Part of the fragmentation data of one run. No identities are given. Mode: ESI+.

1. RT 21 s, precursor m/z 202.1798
116.984 <78> 124.036 <92> 124.968 <106> 133.035 <78> 133.981 <81>
146.120 <50> 146.952 <50> 146.998 <59> 157.991 <56> 158.973 <90>
160.963 <59> 162.973 <48> 163.019 <76> 174.965 <53> 175.992 <45>
177.932 <101> 177.975 <45> 178.974 <137> 189.000 <78> 202.182 <1000>

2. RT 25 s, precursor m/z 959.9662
125.032 <89> 335.880 <72> 348.982 <52> 474.978 <69> 577.988 <76>
602.625 <72> 609.783 <134> 644.825 <58> 672.490 <103> 694.642 <69>
754.836 <69> 761.371 <96> 789.997 <58> 808.995 <52> 812.723 <55>
870.683 <107> 872.707 <93> 955.981 <52> 957.876 <89> 957.979 <93>
959.963 <1000>

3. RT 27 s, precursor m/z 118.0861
115.505 <119> 118.085 <1000>

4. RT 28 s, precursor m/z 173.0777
84.959 <1000> 85.961 <64> 86.950 <42> 125.985 <269> 128.985 <95>
131.929 <136> 132.965 <87> 135.940 <95> 143.997 <189> 149.941 <95>
149.981 <91> 158.026 <106> 162.012 <99> 165.003 <106> 167.951 <99>

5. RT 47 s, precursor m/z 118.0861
115.502 <58> 116.531 <136> 118.086 <1000>

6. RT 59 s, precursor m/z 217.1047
119.003 <73> 132.964 <70> 135.925 <62> 137.978 <139> 141.087 <146>
147.989 <77> 162.007 <168> 176.997 <92> 188.961 <95> 194.011 <99>
202.978 <95> 213.955 <73> 217.106 <1000>

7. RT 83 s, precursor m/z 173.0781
84.959 <1000> 101.004 <120> 102.965 <73> 110.978 <90> 121.007 <77>
125.985 <701> 126.968 <103> 130.961 <179> 131.932 <214> 140.994 <103>
142.957 <77> 142.987 <205> 143.994 <436> 144.032 <103> 149.938 <244>
150.012 <222> 155.952 <64> 159.952 <73> 163.009 <132> 173.081 <577>

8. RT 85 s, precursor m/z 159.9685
74.953 <160> 86.995 <82> 90.945 <87> 97.969 <641> 100.940 <117>
115.978 <52> 131.015 <139> 135.961 <160> 136.961 <139> 141.959 <455>
153.950 <74> 159.969 <1000>

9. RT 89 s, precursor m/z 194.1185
84.950 <70> 98.975 <66> 130.999 <139> 133.079 <108> 134.942 <131>
135.044 <81> 147.023 <116> 148.988 <58> 164.941 <100> 164.986 <50>
170.073 <127> 170.969 <96> 175.010 <62> 180.968 <50> 194.119 <1000>

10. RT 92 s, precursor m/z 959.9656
393.924 <43> 436.345 <159> 445.102 <85> 495.780 <58> 505.807 <47>
506.702 <85> 559.761 <112> 575.657 <124> 586.680 <81> 594.630 <70>
609.252 <85> 620.990 <54> 677.951 <50> 682.292 <128> 702.603 <50>
713.978 <78> 736.140 <124> 774.559 <78> 810.648 <155> 819.639 <54>
835.284 <74> 839.835 <101> 850.819 <70> 872.719 <66> 949.798 <66>
956.964 <81> 958.002 <143> 959.975 <1000>

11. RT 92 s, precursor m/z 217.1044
77.028 <137> 125.988 <71> 151.938 <67> 165.045 <133> 174.980 <106>
176.984 <110> 188.986 <94> 193.008 <82> 194.946 <98> 217.102 <1000>

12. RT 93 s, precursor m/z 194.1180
89.057 <52> 115.968 <46> 120.981 <37> 125.937 <46> 129.978 <50>
130.997 <42> 135.042 <220> 136.953 <42> 146.972 <56> 148.974 <104>
153.057 <46> 153.976 <52> 166.978 <68> 170.940 <64> 170.970 <56>
172.018 <37> 172.042 <75> 173.990 <66> 176.008 <44> 194.115 <1000>

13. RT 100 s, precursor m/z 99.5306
77.997 <134> 87.002 <693> 96.010 <1000> 97.029 <346>

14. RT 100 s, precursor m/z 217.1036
131.003 <61> 173.018 <61> 175.109 <28> 194.940 <51> 198.188 <51>
217.103 <1000>

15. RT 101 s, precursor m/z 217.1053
110.976 <124> 133.936 <91> 153.004 <129> 156.927 <120> 158.086 <139>
159.001 <163> 160.936 <153> 166.027 <177> 172.013 <67> 172.938 <53>
192.947 <100> 194.948 <215> 205.044 <110> 211.988 <91> 217.103 <1000>

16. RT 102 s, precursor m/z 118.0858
117.005 <101> 117.030 <155> 117.981 <50> 118.087 <1000> 118.158 <66>

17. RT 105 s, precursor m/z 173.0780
84.078 <76> 113.058 <112> 120.981 <92> 123.970 <69> 125.981 <109>
126.924 <66> 131.929 <86> 132.001 <36> 135.958 <62> 139.019 <86>
144.003 <76> 146.998 <86> 148.976 <109> 149.939 <138> 150.014 <207>
151.941 <76> 153.963 <62> 154.100 <46> 154.162 <69> 154.967 <82>
158.983 <125> 162.007 <188> 167.009 <132> 167.953 <178> 173.078 <1000>

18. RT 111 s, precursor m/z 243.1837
79.957 <14> 85.070 <19> 102.090 <60> 103.093 <13> 123.112 <30>
124.118 <23> 128.021 <20> 129.956 <19> 130.110 <24> 150.981 <25>
162.845 <11> 163.926 <11> 167.042 <13> 173.113 <22> 184.929 <11>
189.999 <16> 193.140 <138> 196.919 <14> 202.108 <105> 203.124 <33>
215.147 <47> 215.934 <25> 216.153 <18> 223.059 <14> 224.952 <12>
228.126 <16> 241.007 <18> 243.183 <1000>

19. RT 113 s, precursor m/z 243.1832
81.070 <13> 102.091 <117> 108.013 <6> 114.065 <12> 123.114 <56>
128.105 <11> 137.963 <11> 142.114 <6> 173.122 <12> 175.039 <7>
182.902 <8> 184.165 <7> 193.138 <12> 198.991 <7> 202.107 <12>
203.019 <10> 203.116 <7> 208.140 <10> 218.972 <8> 219.023 <13>
223.998 <9> 241.142 <12> 243.184 <1000>

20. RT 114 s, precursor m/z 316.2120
83.082 <34> 85.061 <35> 115.045 <28> 149.061 <24> 159.063 <89>
161.065 <30> 167.087 <25> 175.811 <21> 176.091 <117> 178.922 <28>
209.050 <24> 215.217 <29> 216.078 <13> 216.121 <274> 221.968 <22>
230.908 <40> 233.223 <21> 234.155 <27> 236.194 <39> 243.141 <28>
245.893 <18> 260.145 <25> 275.026 <24> 292.336 <13> 293.932 <29>
316.213 <1000>

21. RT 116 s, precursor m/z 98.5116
86.006 <511> 87.006 <1000> 95.032 <156> 96.010 <207>

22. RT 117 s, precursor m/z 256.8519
81.074 <233> 83.087 <137> 86.068 <160> 102.091 <274> 123.118 <452>
128.109 <169> 140.089 <114> 143.093 <151> 145.051 <356> 147.888 <146>
166.149 <128> 179.011 <114> 193.138 <566> 194.146 <137> 200.942 <132>
202.108 <452> 205.120 <137> 223.042 <142> 223.821 <379> 224.156 <114>
228.131 <137> 231.011 <128> 234.179 <461> 238.164 <142> 245.151 <233>
246.137 <178> 255.243 <128> 256.850 <1000>

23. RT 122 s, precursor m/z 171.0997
78.992 <67> 84.966 <67> 88.952 <84> 102.013 <31> 110.068 <72>
121.005 <61> 125.962 <59> 130.004 <114> 131.935 <50> 131.950 <106>
147.061 <81> 147.962 <64> 148.024 <86> 150.079 <84> 154.959 <36>
171.100 <1000>

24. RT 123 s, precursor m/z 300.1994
99.047 <16> 102.091 <33> 123.080 <22> 123.117 <79> 143.094 <62>
145.049 <14> 159.067 <17> 193.078 <23> 193.139 <283> 202.106 <59>
216.125 <98> 217.131 <19> 230.140 <11> 245.151 <22> 246.157 <14>
250.156 <63> 272.163 <11> 278.957 <12> 300.200 <1000>

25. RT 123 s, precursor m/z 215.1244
79.020 <53> 101.003 <64> 131.927 <88> 142.955 <58> 145.098 <79>
161.089 <50> 168.046 <41> 172.947 <70> 173.065 <70> 186.921 <70>
192.004 <88> 198.081 <61> 215.124 <1000>

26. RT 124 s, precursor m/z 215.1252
120.081 <38> 125.971 <64> 129.018 <33> 131.931 <49> 132.886 <35>
141.959 <42> 144.991 <59> 149.945 <141> 150.063 <47> 163.010 <45>
167.957 <52> 174.047 <49> 177.092 <71> 205.005 <45> 215.125 <1000>

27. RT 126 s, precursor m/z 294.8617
81.067 <357> 102.091 <639> 123.118 <411> 124.123 <95> 128.109 <120>
143.071 <108> 143.091 <315> 159.062 <307> 193.116 <100> 193.134 <195>
196.041 <95> 202.105 <349> 207.036 <112> 210.938 <91> 210.953 <87>
216.122 <249> 217.126 <154> 223.820 <930> 224.224 <100> 237.105 <108>
239.172 <203> 250.153 <436> 253.851 <95> 272.244 <137> 276.197 <100>
285.182 <95> 293.213 <91> 294.864 <1000>

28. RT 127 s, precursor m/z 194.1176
79.019 <48> 89.058 <98> 97.032 <43> 107.067 <70> 111.939 <75>
112.994 <43> 121.063 <85> 122.969 <65> 131.934 <60> 135.047 <228>
148.082 <43> 167.977 <53> 170.071 <83> 176.968 <33> 183.014 <45>
183.935 <90> 186.955 <60> 194.119 <1000>

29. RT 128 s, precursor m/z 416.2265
123.115 <134> 142.933 <76> 145.047 <48> 189.036 <72> 198.981 <127>
202.106 <364> 203.115 <69> 211.028 <41> 214.907 <86> 216.125 <320>
222.891 <52> 255.008 <65> 291.946 <107> 304.873 <55> 304.940 <76>
313.183 <96> 314.202 <58> 318.005 <96> 339.224 <69> 344.050 <79>
348.906 <58> 352.934 <76> 374.847 <86> 390.899 <82> 395.012 <55>
395.988 <107> 411.112 <41> 416.225 <1000>

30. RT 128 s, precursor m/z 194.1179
83.011 <143> 98.986 <100> 107.072 <147> 110.067 <108> 133.086 <125>
135.045 <177> 138.065 <134> 149.015 <117> 150.949 <100> 151.958 <169>
153.108 <52> 170.966 <100> 171.979 <104> 172.995 <100> 173.058 <151>
194.119 <1000>

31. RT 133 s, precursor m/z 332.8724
81.069 <262> 88.886 <113> 102.090 <121> 115.035 <96> 123.115 <890>
124.116 <96> 145.050 <241> 149.062 <121> 156.101 <103> 159.069 <291>
176.977 <92> 179.120 <124> 202.106 <1000> 216.119 <440> 223.819 <113>
227.196 <156> 229.014 <92> 230.058 <106> 245.146 <106> 250.161 <145>
257.948 <92> 261.838 <465> 262.167 <255> 279.131 <135> 286.185 <138>
291.188 <124> 328.972 <110> 332.869 <745>

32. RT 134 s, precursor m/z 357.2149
81.068 <43> 123.116 <117> 143.094 <175> 159.065 <107> 202.106 <245>
216.122 <476> 245.150 <40> 250.103 <38> 250.121 <43> 250.155 <931>
251.153 <45> 355.241 <39> 357.214 <1000>

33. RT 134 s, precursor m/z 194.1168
116.956 <126> 116.968 <112> 122.972 <76> 133.086 <99> 133.984 <117>
135.044 <390> 149.008 <94> 152.976 <72> 164.992 <170> 169.968 <49>
176.114 <85> 177.014 <130> 180.998 <108> 185.025 <108> 187.959 <126>
188.964 <144> 194.119 <1000>

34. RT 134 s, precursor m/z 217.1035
75.027 <53> 116.001 <53> 128.986 <45> 149.012 <55> 151.942 <153>
172.974 <50> 174.949 <45> 188.982 <43> 191.131 <70> 212.998 <98>
217.106 <1000>

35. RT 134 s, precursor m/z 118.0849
116.006 <100> 118.086 <1000>

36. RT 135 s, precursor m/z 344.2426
90.093 <63> 115.039 <82> 123.121 <157> 130.083 <55> 130.122 <631>
131.125 <217> 163.074 <41> 176.997 <82> 180.951 <53> 180.977 <65>
185.066 <51> 202.960 <96> 247.069 <82> 264.955 <51> 268.007 <53>
296.948 <67> 298.937 <67> 313.209 <70> 314.911 <48> 317.017 <43>
344.242 <1000>

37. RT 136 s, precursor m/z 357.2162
82.073 <82> 99.044 <79> 123.107 <105> 143.090 <281> 160.986 <90>
198.992 <71> 203.109 <82> 216.120 <423> 228.858 <86> 242.130 <86>
243.095 <97> 249.971 <124> 250.154 <1000> 254.163 <124> 256.126 <94>
266.968 <86> 267.009 <101> 275.913 <120> 275.983 <112> 309.108 <82>
309.159 <90> 309.711 <120> 315.015 <109> 337.218 <116> 345.926 <75>
351.195 <97> 355.246 <82> 357.213 <869>

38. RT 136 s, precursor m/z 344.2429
91.095 <114> 105.027 <59> 123.117 <135> 125.033 <114> 130.121 <583>
163.076 <63> 189.042 <110> 197.016 <152> 203.021 <93> 205.088 <101>
213.950 <110> 214.926 <93> 220.985 <97> 225.075 <55> 261.945 <152>
264.948 <89> 267.943 <135> 272.873 <127> 298.985 <169> 307.098 <84>
318.395 <122> 327.096 <63> 333.032 <118> 334.059 <127> 338.993 <97>
344.246 <1000>

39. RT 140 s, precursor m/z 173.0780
84.960 <86> 102.966 <89> 113.936 <111> 123.044 <107> 131.927 <271>
131.998 <179> 139.112 <125> 148.975 <61> 149.940 <96> 150.014 <1000>
151.012 <79> 151.940 <50> 157.884 <86> 173.079 <628>

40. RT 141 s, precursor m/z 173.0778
88.011 <108> 128.020 <140> 130.003 <100> 131.929 <88> 132.004 <236>
143.993 <92> 145.033 <44> 149.940 <248> 150.012 <396> 150.973 <60>
154.958 <84> 160.982 <104> 162.010 <68> 173.079 <1000>

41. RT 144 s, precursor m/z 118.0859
76.930 <146> 79.020 <110> 85.042 <86> 98.984 <54> 118.087 <1000>

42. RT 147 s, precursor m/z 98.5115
76.998 <163> 77.999 <143> 81.961 <143> 87.005 <1000> 90.943 <117>
94.097 <56> 95.004 <230> 95.994 <148> 96.038 <66>

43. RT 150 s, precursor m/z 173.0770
80.947 <92> 90.903 <66> 98.999 <96> 109.918 <118> 115.074 <92>
125.978 <48> 127.001 <125> 130.991 <81> 131.010 <77> 131.927 <85>
131.997 <66> 143.999 <81> 149.929 <92> 150.015 <482> 152.023 <59>
153.022 <77> 154.941 <74> 155.114 <147> 155.974 <70> 157.972 <107>
165.003 <118> 167.921 <114> 173.079 <1000>

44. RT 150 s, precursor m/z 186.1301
84.962 <43> 89.039 <55> 99.058 <60> 123.115 <83> 126.032 <62>
128.954 <79> 145.933 <64> 156.961 <50> 159.993 <90> 161.099 <129>
162.009 <69> 162.095 <88> 162.997 <57> 163.116 <1000> 163.966 <71>
164.118 <126> 165.120 <141> 167.073 <95> 167.107 <60> 173.059 <52>
173.955 <88> 177.094 <45> 181.015 <52> 181.125 <279> 181.950 <55>
182.127 <81> 183.100 <62> 186.130 <298>

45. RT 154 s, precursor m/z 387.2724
92.887 <122> 93.074 <48> 114.055 <71> 176.976 <48> 178.126 <46>
179.121 <44> 191.130 <81> 196.126 <53> 204.133 <67> 205.102 <97>
205.131 <1000> 206.136 <108> 213.116 <44> 242.847 <58> 256.984 <76>
278.347 <65> 320.886 <51> 321.075 <58> 330.859 <67> 334.977 <46>
350.008 <48> 363.021 <58> 365.931 <74> 367.027 <65> 370.890 <65>
385.119 <76> 385.292 <48>

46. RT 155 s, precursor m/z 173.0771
88.015 <118> 106.992 <109> 117.069 <118> 122.005 <104> 125.980 <95>
130.058 <81> 131.002 <95> 131.927 <77> 131.993 <145> 136.068 <50>
145.076 <131> 149.942 <588> 150.011 <100> 151.016 <122> 153.010 <113>
168.021 <113> 170.089 <136> 173.079 <1000>

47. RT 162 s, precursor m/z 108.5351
86.004 <165> 87.004 <1000> 90.002 <194> 91.017 <165> 95.019 <200>
96.009 <159> 96.993 <177> 105.016 <188>

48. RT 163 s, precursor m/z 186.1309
76.028 <58> 84.951 <63> 112.034 <73> 114.973 <69> 115.051 <46>
118.938 <44> 125.032 <58> 127.093 <105> 141.090 <67> 145.105 <341>
156.032 <60> 160.025 <52> 161.965 <56> 162.988 <44> 163.114 <1000>
163.937 <113> 164.116 <113> 166.974 <56> 171.121 <52> 179.985 <79>
181.069 <60> 181.128 <591> 181.947 <93> 182.133 <77> 182.948 <52>
186.132 <710>

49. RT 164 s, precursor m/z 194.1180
89.060 <84> 107.068 <80> 109.988 <64> 128.952 <70> 130.999 <107>
133.064 <37> 135.043 <311> 137.094 <201> 147.062 <70> 152.944 <94>
167.996 <110> 170.952 <187> 172.979 <77> 175.099 <64> 194.120 <1000>

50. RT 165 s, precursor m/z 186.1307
75.027 <92> 77.002 <55> 79.020 <49> 84.080 <41> 93.040 <65>
97.987 <65> 98.977 <48> 99.060 <70> 107.053 <48> 126.056 <46>
127.094 <94> 128.094 <48> 142.988 <51> 143.101 <48> 143.996 <46>
145.104 <287> 147.086 <65> 147.107 <41> 148.806 <56> 152.999 <58>
163.114 <1000> 164.118 <195> 165.119 <56> 172.994 <68> 173.998 <48>
176.972 <48> 181.122 <299> 186.131 <812>

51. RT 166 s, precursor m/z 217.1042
87.045 <56> 132.078 <54> 148.934 <32> 167.058 <76> 176.801 <86>
177.018 <105> 186.097 <71> 196.083 <95> 212.956 <66> 215.027 <49>
217.103 <1000>

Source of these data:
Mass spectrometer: maXis
Run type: pooled QC
Title: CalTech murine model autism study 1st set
